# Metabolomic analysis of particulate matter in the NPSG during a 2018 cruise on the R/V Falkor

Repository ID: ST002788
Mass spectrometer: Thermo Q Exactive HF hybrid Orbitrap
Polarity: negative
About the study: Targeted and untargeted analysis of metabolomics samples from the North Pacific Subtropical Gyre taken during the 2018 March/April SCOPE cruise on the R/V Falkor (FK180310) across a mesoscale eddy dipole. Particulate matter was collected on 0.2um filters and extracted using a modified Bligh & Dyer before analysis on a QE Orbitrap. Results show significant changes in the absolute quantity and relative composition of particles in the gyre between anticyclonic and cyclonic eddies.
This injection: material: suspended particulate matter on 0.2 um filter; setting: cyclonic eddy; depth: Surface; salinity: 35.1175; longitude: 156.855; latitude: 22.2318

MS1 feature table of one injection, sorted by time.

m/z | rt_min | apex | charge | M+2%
84.008 | 11.32 | 1.1e5 | - | -
256.236 | 11.32 | 9.9e4 | - | -
111.044 | 11.32 | 7.8e4 | - | -
60.967 | 11.33 | 5.1e5 | - | -
61.017 | 11.33 | 2.9e5 | - | -
90.009 | 11.33 | 1.1e5 | - | -
243.124 | 11.33 | 8.1e4 | - | -
149.994 | 11.35 | 1.3e5 | - | -
144.056 | 11.38 | 1.4e5 | - | -
157.015 | 11.39 | 1.2e5 | - | -
138.066 | 11.39 | 9.7e4 | - | -
208.950 | 11.39 | 9.0e4 | - | -
148.032 | 11.39 | 8.4e4 | - | -
560.876 | 11.41 | 1.1e5 | - | -
61.005 | 11.41 | 1.1e5 | - | -
177.040 | 11.42 | 2.2e5 | - | -
256.947 | 11.42 | 1.2e5 | - | -
136.979 | 11.42 | 8.5e4 | - | -
61.027 | 11.45 | 2.8e5 | - | -
171.102 | 11.45 | 9.9e4 | - | -
136.076 | 11.45 | 8.4e4 | - | -
117.091 | 11.45 | 7.3e4 | - | -
61.036 | 11.48 | 2.0e5 | - | -
145.051 | 11.50 | 5.5e5 | - | -
163.062 | 11.50 | 3.3e5 | - | -
171.067 | 11.50 | 3.1e5 | - | -
118.040 | 11.50 | 2.7e5 | - | -
77.053 | 11.50 | 1.9e5 | - | -
65.997 | 11.50 | 1.7e5 | - | -
114.019 | 11.50 | 1.2e5 | - | -
120.056 | 11.51 | 4.0e5 | - | -
201.077 | 11.51 | 1.4e5 | - | -
173.082 | 11.51 | 1.0e5 | - | -
231.088 | 11.51 | 8.6e4 | - | -
73.028 | 11.53 | 3.3e5 | - | -
157.015 | 11.53 | 8.7e4 | - | -
311.898 | 11.56 | 1.8e5 | - | -
60.979 | 11.56 | 1.4e5 | - | -
113.060 | 11.56 | 9.0e4 | - | -
227.357 | 11.59 | 1.8e5 | - | -
61.027 | 11.61 | 2.3e5 | - | -
61.009 | 11.61 | 1.7e5 | - | -
60.975 | 11.61 | 1.7e5 | - | -
187.097 | 11.62 | 1.2e5 | - | -
157.015 | 11.64 | 9.5e4 | - | -
60.967 | 11.65 | 2.8e5 | - | -
171.015 | 11.65 | 2.7e5 | - | -
227.353 | 11.65 | 1.8e5 | - | -
84.008 | 11.65 | 8.8e4 | - | -
101.023 | 11.67 | 1.5e5 | - | -
157.997 | 11.67 | 1.2e5 | - | -
137.035 | 11.67 | 8.6e4 | - | -
131.035 | 11.68 | 4.0e5 | - | -
163.062 | 11.68 | 3.0e5 | - | -
186.078 | 11.68 | 2.9e5 | - | -
213.073 | 11.68 | 1.0e5 | - | -
202.073 | 11.68 | 9.6e4 | - | -
94.963 | 11.70 | 1.1e5 | - | -
198.078 | 11.70 | 8.2e4 | - | -
337.906 | 11.71 | 5.4e5 | - | -
219.175 | 11.71 | 3.7e5 | - | -
339.904 | 11.71 | 2.8e5 | - | -
174.940 | 11.71 | 1.4e5 | - | -
60.979 | 11.73 | 1.3e5 | - | -
117.003 | 11.73 | 9.8e4 | - | -
68.013 | 11.74 | 4.6e5 | - | -
110.035 | 11.74 | 2.2e5 | - | -
149.046 | 11.74 | 1.4e5 | - | -
97.040 | 11.74 | 1.3e5 | - | -
311.898 | 11.74 | 1.1e5 | - | -
284.268 | 11.74 | 8.9e4 | - | -
80.011 | 11.76 | 9.3e4 | - | -
323.029 | 11.77 | 1.3e5 | - | -
233.103 | 11.79 | 9.7e4 | - | -
61.027 | 11.80 | 2.6e5 | - | -
148.032 | 11.80 | 8.6e4 | - | -
155.071 | 11.82 | 9.0e4 | - | -
220.179 | 11.82 | 7.4e4 | - | -
134.035 | 11.83 | 5.5e5 | - | -
163.062 | 11.83 | 5.3e5 | - | -
122.035 | 11.83 | 5.1e5 | - | -
82.040 | 11.83 | 4.7e5 | - | -
107.024 | 11.83 | 4.7e5 | - | -
131.035 | 11.83 | 4.7e5 | - | -
107.043 | 11.83 | 4.3e5 | - | -
95.024 | 11.83 | 3.9e5 | - | -
159.067 | 11.83 | 3.7e5 | - | -
124.051 | 11.83 | 3.5e5 | - | -
175.062 | 11.83 | 3.2e5 | - | -
108.019 | 11.83 | 3.0e5 | - | -
177.077 | 11.83 | 2.6e5 | - | -
179.056 | 11.83 | 2.5e5 | - | -
121.040 | 11.83 | 2.3e5 | - | -
111.019 | 11.83 | 2.2e5 | - | -
146.071 | 11.83 | 1.7e5 | - | -
60.974 | 11.83 | 1.7e5 | - | -
74.024 | 11.83 | 1.5e5 | - | -
100.039 | 11.83 | 1.2e5 | - | -
208.949 | 11.83 | 1.1e5 | - | -
105.045 | 11.85 | 4.1e5 | - | -
171.067 | 11.85 | 3.9e5 | - | -
84.008 | 11.85 | 1.4e5 | - | -
194.969 | 11.85 | 7.8e4 | - | -
60.870 | 11.86 | 4.5e5 | - | -
60.957 | 11.89 | 2.8e5 | - | -
160.051 | 11.89 | 1.3e5 | - | -
156.942 | 11.89 | 1.2e5 | - | -
172.957 | 11.89 | 1.1e5 | - | -
243.124 | 11.91 | 1.2e5 | - | -
146.024 | 11.91 | 7.0e4 | - | -
130.040 | 11.92 | 3.4e5 | - | -
173.082 | 11.92 | 1.6e5 | - | -
60.975 | 11.92 | 1.5e5 | - | -
231.087 | 11.92 | 1.2e5 | - | -
171.138 | 11.92 | 1.1e5 | - | -
61.036 | 11.94 | 1.3e5 | - | -
273.135 | 11.94 | 9.1e4 | - | -
114.935 | 11.95 | 2.9e5 | - | -
61.009 | 11.95 | 1.7e5 | - | -
217.108 | 11.97 | 9.7e4 | - | -
171.102 | 11.98 | 9.8e4 | - | -
193.973 | 12.01 | 9.3e4 | - | -
283.265 | 12.03 | 3.7e5 | - | -
152.970 | 12.03 | 1.1e5 | - | -
113.035 | 12.04 | 1.0e5 | - | -
60.870 | 12.07 | 4.6e5 | - | -
165.019 | 12.07 | 3.7e5 | - | -
61.009 | 12.07 | 1.5e5 | - | -
125.899 | 12.07 | 1.1e5 | - | -
65.997 | 12.09 | 2.4e5 | - | -
560.877 | 12.09 | 1.4e5 | - | -
273.135 | 12.09 | 1.0e5 | - | -
87.019 | 12.09 | 8.4e4 | - | -
60.974 | 12.10 | 1.7e5 | - | -
84.008 | 12.10 | 1.0e5 | - | -
61.027 | 12.12 | 2.8e5 | - | -
60.980 | 12.12 | 2.1e5 | - | -
156.943 | 12.13 | 9.4e4 | - | -
60.870 | 12.15 | 4.6e5 | - | -
245.103 | 12.16 | 1.1e5 | - | -
61.036 | 12.19 | 1.7e5 | - | -
76.997 | 12.19 | 9.5e4 | - | -
189.078 | 12.21 | 2.4e5 | - | -
187.062 | 12.21 | 1.9e5 | - | -
198.078 | 12.21 | 1.9e5 | - | -
60.974 | 12.21 | 1.5e5 | - | -
201.077 | 12.21 | 1.2e5 | - | -
94.913 | 12.21 | 1.2e5 | - | -
135.055 | 12.21 | 7.7e4 | - | -
92.024 | 12.22 | 6.0e5 | - | -
136.051 | 12.22 | 6.0e5 | - | -
82.040 | 12.22 | 5.5e5 | - | -
148.051 | 12.22 | 5.2e5 | - | -
120.056 | 12.22 | 4.5e5 | - | -
134.035 | 12.22 | 4.2e5 | - | -
81.045 | 12.22 | 4.2e5 | - | -
121.051 | 12.22 | 4.1e5 | - | -
150.066 | 12.22 | 4.1e5 | - | -
105.045 | 12.22 | 3.9e5 | - | -
107.024 | 12.22 | 3.9e5 | - | -
124.051 | 12.22 | 3.7e5 | - | -
65.997 | 12.22 | 3.7e5 | - | -
110.035 | 12.22 | 3.6e5 | - | -
123.055 | 12.22 | 3.6e5 | - | -
111.055 | 12.22 | 3.6e5 | - | -
118.040 | 12.22 | 3.6e5 | - | -
95.024 | 12.22 | 3.5e5 | - | -
125.035 | 12.22 | 3.2e5 | - | -
157.051 | 12.22 | 3.0e5 | - | -
98.024 | 12.22 | 2.9e5 | - | -
133.051 | 12.22 | 2.7e5 | - | -
162.067 | 12.22 | 2.4e5 | - | -
97.040 | 12.22 | 2.1e5 | - | -
114.019 | 12.22 | 2.1e5 | - | -
99.019 | 12.22 | 1.9e5 | - | -
111.019 | 12.22 | 1.9e5 | - | -
202.073 | 12.22 | 1.7e5 | - | -
113.035 | 12.22 | 1.6e5 | - | -
173.082 | 12.22 | 1.5e5 | - | -
96.056 | 12.22 | 1.4e5 | - | -
76.003 | 12.22 | 1.4e5 | - | -
101.023 | 12.22 | 1.1e5 | - | -
190.073 | 12.22 | 9.9e4 | - | -
116.024 | 12.22 | 9.1e4 | - | -
125.899 | 12.25 | 1.3e5 | - | -
123.901 | 12.28 | 4.4e5 | - | -
100.984 | 12.28 | 3.4e5 | - | -
66.009 | 12.28 | 3.3e5 | - | -
173.009 | 12.28 | 3.1e5 | - | -
105.959 | 12.28 | 3.0e5 | - | -
172.976 | 12.28 | 2.9e5 | - | -
92.959 | 12.28 | 2.8e5 | - | -
185.082 | 12.28 | 1.7e5 | - | -
89.023 | 12.28 | 1.7e5 | - | -
156.942 | 12.28 | 1.6e5 | - | -
60.974 | 12.28 | 1.6e5 | - | -
80.011 | 12.28 | 1.6e5 | - | -
168.004 | 12.28 | 1.3e5 | - | -
216.089 | 12.28 | 9.7e4 | - | -
94.963 | 12.28 | 9.4e4 | - | -
256.947 | 12.30 | 1.0e5 | - | -
61.017 | 12.31 | 6.3e5 | - | -
133.013 | 12.31 | 5.7e5 | - | -
227.356 | 12.31 | 1.7e5 | - | -
113.060 | 12.31 | 7.8e4 | - | -
233.103 | 12.33 | 7.6e4 | - | -
61.027 | 12.36 | 2.0e5 | - | -
157.015 | 12.36 | 1.1e5 | - | -
187.097 | 12.38 | 9.2e4 | - | -
94.913 | 12.38 | 9.0e4 | - | -
172.957 | 12.38 | 7.6e4 | - | -
61.009 | 12.41 | 1.7e5 | - | -
61.001 | 12.42 | 5.4e5 | - | -
60.870 | 12.42 | 5.2e5 | - | -
149.962 | 12.42 | 1.5e5 | - | -
93.033 | 12.44 | 2.2e5 | - | -
187.062 | 12.48 | 1.8e5 | - | -
75.008 | 12.48 | 1.3e5 | - | -
96.008 | 12.48 | 1.0e5 | - | -
66.009 | 12.50 | 2.0e5 | - | -
99.019 | 12.50 | 1.5e5 | - | -
60.973 | 12.50 | 1.2e5 | - | -
208.949 | 12.50 | 9.6e4 | - | -
138.066 | 12.51 | 1.8e5 | - | -
161.046 | 12.51 | 1.7e5 | - | -
76.969 | 12.53 | 4.3e5 | - | -
97.065 | 12.53 | 1.5e5 | - | -
219.087 | 12.53 | 9.8e4 | - | -
61.027 | 12.54 | 3.2e5 | - | -
150.066 | 12.54 | 3.1e5 | - | -
94.913 | 12.54 | 1.8e5 | - | -
114.019 | 12.54 | 1.2e5 | - | -
61.004 | 12.54 | 1.1e5 | - | -
148.051 | 12.56 | 5.1e5 | - | -
131.035 | 12.56 | 4.6e5 | - | -
123.055 | 12.56 | 3.7e5 | - | -
118.040 | 12.56 | 3.6e5 | - | -
157.051 | 12.56 | 3.4e5 | - | -
171.067 | 12.56 | 3.3e5 | - | -
186.078 | 12.56 | 2.8e5 | - | -
60.957 | 12.56 | 2.1e5 | - | -
189.078 | 12.56 | 2.0e5 | - | -
144.056 | 12.56 | 1.6e5 | - | -
202.073 | 12.56 | 1.4e5 | - | -
116.024 | 12.56 | 1.3e5 | - | -
183.067 | 12.56 | 8.8e4 | - | -
215.092 | 12.57 | 1.9e5 | - | -
60.974 | 12.57 | 1.5e5 | - | -
117.091 | 12.57 | 6.5e4 | - | -
193.973 | 12.59 | 9.1e4 | - | -
213.149 | 12.60 | 1.5e5 | - | -
74.024 | 12.62 | 1.6e5 | - | -
65.013 | 12.63 | 5.6e5 | - | -
82.040 | 12.63 | 3.6e5 | - | -
206.952 | 12.63 | 3.2e5 | - | -
65.997 | 12.63 | 3.2e5 | - | -
66.009 | 12.63 | 2.9e5 | - | -
95.024 | 12.63 | 2.9e5 | - | -
94.029 | 12.63 | 1.3e5 | - | -
243.124 | 12.63 | 1.2e5 | - | -
256.947 | 12.63 | 9.6e4 | - | -
157.015 | 12.63 | 9.1e4 | - | -
92.024 | 12.65 | 4.7e5 | - | -
105.045 | 12.65 | 4.0e5 | - | -
134.035 | 12.65 | 3.8e5 | - | -
82.029 | 12.65 | 3.7e5 | - | -
163.062 | 12.65 | 3.5e5 | - | -
130.040 | 12.65 | 3.5e5 | - | -
60.957 | 12.65 | 2.9e5 | - | -
121.040 | 12.65 | 2.0e5 | - | -
138.066 | 12.65 | 1.6e5 | - | -
84.008 | 12.65 | 1.5e5 | - | -
107.037 | 12.65 | 1.2e5 | - | -
60.870 | 12.66 | 5.1e5 | - | -
90.009 | 12.66 | 2.7e5 | - | -
60.979 | 12.66 | 1.6e5 | - | -
115.039 | 12.66 | 1.6e5 | - | -
172.062 | 12.66 | 1.3e5 | - | -
245.103 | 12.66 | 9.3e4 | - | -
160.979 | 12.66 | 8.6e4 | - | -
137.035 | 12.69 | 1.4e5 | - | -
108.056 | 12.69 | 7.9e4 | - | -
227.352 | 12.71 | 1.7e5 | - | -
289.130 | 12.72 | 1.2e5 | - | -
171.138 | 12.74 | 1.1e5 | - | -
146.071 | 12.78 | 1.7e5 | - | -
165.077 | 12.78 | 8.9e4 | - | -
111.055 | 12.81 | 3.0e5 | - | -
99.019 | 12.81 | 1.6e5 | - | -
97.040 | 12.81 | 1.6e5 | - | -
60.975 | 12.81 | 1.4e5 | - | -
136.979 | 12.83 | 9.0e4 | - | -
116.933 | 12.84 | 1.7e5 | - | -
135.944 | 12.84 | 1.6e5 | - | -
133.040 | 12.84 | 1.1e5 | - | -
61.036 | 12.86 | 1.9e5 | - | -
273.135 | 12.86 | 8.8e4 | - | -
97.065 | 12.87 | 9.1e4 | - | -
256.947 | 12.87 | 8.8e4 | - | -
136.051 | 12.90 | 4.9e5 | - | -
60.869 | 12.90 | 4.5e5 | - | -
86.024 | 12.90 | 3.4e5 | - | -
124.051 | 12.90 | 2.4e5 | - | -
150.959 | 12.90 | 1.9e5 | - | -
138.066 | 12.90 | 1.8e5 | - | -
125.035 | 12.90 | 1.7e5 | - | -
227.351 | 12.90 | 1.6e5 | - | -
96.911 | 12.90 | 7.8e4 | - | -
213.149 | 12.92 | 9.1e4 | - | -
158.008 | 12.92 | 8.1e4 | - | -
223.046 | 12.93 | 1.2e5 | - | -
198.078 | 12.93 | 1.0e5 | - | -
201.077 | 12.95 | 1.1e5 | - | -
208.949 | 12.95 | 9.1e4 | - | -
157.015 | 12.95 | 8.8e4 | - | -
129.091 | 12.98 | 1.6e5 | - | -
101.023 | 12.98 | 9.2e4 | - | -
259.119 | 13.01 | 1.3e5 | - | -
193.973 | 13.01 | 9.9e4 | - | -
102.988 | 13.03 | 2.5e5 | - | -
185.082 | 13.03 | 1.2e5 | - | -
252.921 | 13.04 | 1.6e5 | - | -
171.991 | 13.06 | 6.0e5 | - | -
65.013 | 13.06 | 5.9e5 | - | -
68.013 | 13.06 | 5.7e5 | - | -
82.029 | 13.06 | 4.8e5 | - | -
82.040 | 13.06 | 3.2e5 | - | -
65.997 | 13.06 | 3.1e5 | - | -
176.932 | 13.06 | 2.2e5 | - | -
60.974 | 13.07 | 1.9e5 | - | -
103.998 | 13.10 | 4.0e5 | - | -
91.021 | 13.10 | 2.3e5 | - | -
194.978 | 13.13 | 1.9e5 | - | -
95.983 | 13.15 | 5.6e5 | - | -
227.356 | 13.15 | 4.8e5 | - | -
97.029 | 13.15 | 4.7e5 | - | -
60.947 | 13.15 | 3.6e5 | - | -
61.027 | 13.15 | 3.0e5 | - | -
96.923 | 13.18 | 3.5e5 | - | -
80.964 | 13.18 | 3.4e5 | - | -
61.017 | 13.18 | 3.2e5 | - | -
550.744 | 13.18 | 3.0e5 | - | -
198.927 | 13.19 | 3.4e5 | - | -
527.826 | 13.21 | 5.6e5 | - | -
227.352 | 13.22 | 6.0e5 | - | -
198.918 | 13.22 | 4.5e5 | - | -
536.763 | 13.22 | 3.6e5 | - | -
197.922 | 13.22 | 2.2e5 | - | -
81.952 | 13.24 | 5.6e5 | - | -
428.810 | 13.24 | 5.2e5 | - | -
262.902 | 13.24 | 3.0e5 | - | -
100.959 | 13.25 | 5.5e5 | - | -
255.233 | 13.25 | 4.6e5 | - | -
100.954 | 13.25 | 4.4e5 | - | -
60.957 | 13.25 | 3.4e5 | - | -
178.912 | 13.25 | 2.6e5 | - | -
97.047 | 13.27 | 5.6e5 | - | -
218.905 | 13.27 | 5.3e5 | - | -
435.801 | 13.27 | 4.6e5 | - | -
390.863 | 13.27 | 3.7e5 | - | -
60.947 | 13.28 | 3.5e5 | - | -
294.891 | 13.28 | 2.2e5 | - | -
505.857 | 13.29 | 3.3e5 | - | -
194.877 | 13.31 | 2.9e5 | - | -
436.798 | 13.32 | 5.0e5 | - | -
61.036 | 13.32 | 2.9e5 | - | -
98.966 | 13.34 | 3.6e5 | - | -
61.115 | 13.36 | 6.3e5 | - | -
89.960 | 13.37 | 4.2e5 | - | -
114.935 | 13.37 | 3.3e5 | - | -
103.998 | 13.38 | 3.1e5 | - | -
87.008 | 13.40 | 3.9e5 | - | -
134.035 | 13.41 | 6.0e5 | - | -
159.067 | 13.41 | 6.0e5 | - | -
123.055 | 13.41 | 5.3e5 | - | -
122.035 | 13.41 | 4.4e5 | - | -
535.766 | 13.41 | 2.3e5 | - | -
227.355 | 13.46 | 4.3e5 | - | -
97.965 | 13.48 | 2.7e5 | - | -
337.906 | 13.49 | 5.0e5 | - | -
80.964 | 13.49 | 4.6e5 | - | -
337.835 | 13.49 | 2.6e5 | - | -
163.062 | 13.51 | 3.0e5 | - | -
252.874 | 13.51 | 2.4e5 | - | -
257.878 | 13.54 | 3.0e5 | - | -
154.905 | 13.54 | 2.4e5 | - | -
262.903 | 13.54 | 1.9e5 | - | -
81.045 | 13.55 | 4.6e5 | - | -
249.977 | 13.55 | 4.5e5 | - | -
82.040 | 13.55 | 4.0e5 | - | -
91.021 | 13.55 | 2.8e5 | - | -
339.904 | 13.55 | 2.4e5 | - | -
97.047 | 13.57 | 2.4e5 | - | -
283.265 | 13.58 | 3.2e5 | - | -
338.831 | 13.58 | 3.1e5 | - | -
75.008 | 13.58 | 2.0e5 | - | -
175.062 | 13.58 | 1.6e5 | - | -
325.849 | 13.60 | 2.7e5 | - | -
87.044 | 13.60 | 2.1e5 | - | -
249.970 | 13.60 | 1.6e5 | - | -
